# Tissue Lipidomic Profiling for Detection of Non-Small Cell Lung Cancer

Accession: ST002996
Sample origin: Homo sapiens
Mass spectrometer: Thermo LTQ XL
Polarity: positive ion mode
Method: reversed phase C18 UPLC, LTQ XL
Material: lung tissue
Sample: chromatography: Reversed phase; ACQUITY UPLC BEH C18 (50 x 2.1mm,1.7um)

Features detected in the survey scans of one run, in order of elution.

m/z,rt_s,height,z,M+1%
1289.825,755,1.9e4,-,-
817.638,757,8.4e4,-,-
760.622,757,7.9e4,1,47
810.634,757,3.9e4,-,-
836.611,758,3.3e4,1,44
851.669,759,3.7e4,-,-
814.596,759,3.5e4,1,49
789.663,760,4.2e4,1,29
762.640,760,2.7e4,-,-
762.541,760,1.9e4,1,37
814.583,760,1.8e4,-,-
850.666,762,6.9e4,-,-
842.651,762,4.5e4,-,-
868.603,762,2.3e4,-,-
762.638,764,2.4e4,-,-
841.649,765,2.2e5,-,-
788.671,765,3.5e4,1,57
197.150,765,1.9e4,-,-
789.584,768,2.7e4,-,-
197.140,770,2.1e4,-,-
1237.813,771,8.4e4,1,71
1254.840,773,1.8e4,1,74
788.589,774,6.1e4,1,48
565.566,775,4.8e4,1,37
720.554,778,1.5e5,1,45
822.600,781,2.3e5,1,43
788.571,781,2.3e4,-,-
628.373,781,1.9e4,-,-
122.081,782,3.2e4,-,-
766.574,783,6.3e4,1,46
645.564,783,2.9e4,-,-
852.645,783,1.8e4,-,-
716.559,784,7.3e4,1,39
789.645,784,2.1e4,-,-
780.590,785,1.2e5,1,45
746.531,785,4.0e4,-,-
874.666,786,1.0e5,1,50
746.601,786,8.2e4,-,-
644.561,786,7.2e4,-,-
782.568,786,2.1e4,-,-
760.620,786,1.8e4,-,-
686.572,786,2.2e5,1,40
618.545,786,4.4e4,1,41
197.146,786,2.5e4,-,-
598.576,787,7.0e4,1,33
605.528,787,3.2e4,-,-
811.647,787,1.9e4,1,39
714.602,788,2.4e4,1,50
605.516,789,3.7e4,-,-
667.526,789,2.3e4,-,-
746.547,790,6.5e4,1,47
747.597,790,4.4e4,1,22
165.795,790,2.1e4,-,-
706.577,790,1.9e4,-,-
768.551,791,1.4e5,1,42
746.632,791,3.0e4,1,45
746.506,791,2.7e4,1,48
746.623,791,2.3e4,1,60
690.603,792,8.8e4,1,45
624.555,792,3.1e4,1,43
605.537,792,2.3e4,-,-
199.086,792,1.8e4,-,-
756.633,793,4.0e4,1,36
212.130,793,2.3e4,-,-
850.667,794,1.5e5,1,48
568.565,794,3.8e4,1,30
197.149,795,2.2e4,-,-
688.587,796,2.0e5,1,37
606.521,796,2.5e4,-,-
716.618,797,2.7e4,-,-
809.668,798,3.3e4,-,-
848.614,800,2.4e4,1,44
196.154,801,1.3e5,-,-
787.668,801,3.2e4,-,-
786.252,801,2.8e4,1,72
212.149,801,2.0e4,-,-
808.665,802,6.7e4,-,-
167.013,802,2.1e4,-,-
436.341,803,5.8e4,-,-
169.126,803,4.9e4,-,-
132.101,804,5.0e4,-,-
226.129,804,2.5e4,-,-
373.342,805,6.9e4,1,16
830.603,805,2.7e4,1,51
746.545,805,2.1e4,-,-
763.216,805,2.1e4,-,-
866.585,805,2.0e4,1,52
900.682,806,6.6e4,1,63
748.620,806,1.9e4,1,42
171.149,807,4.3e4,-,-
240.161,807,2.8e4,-,-
186.044,807,2.5e4,-,-
894.620,807,2.0e4,-,-
195.123,808,3.5e4,-,-
443.420,808,2.6e4,-,-
430.408,810,1.4e5,-,-
152.100,811,3.7e4,-,-
118.086,812,3.2e4,-,-
173.078,812,2.6e4,-,-
100.111,812,2.3e4,-,-
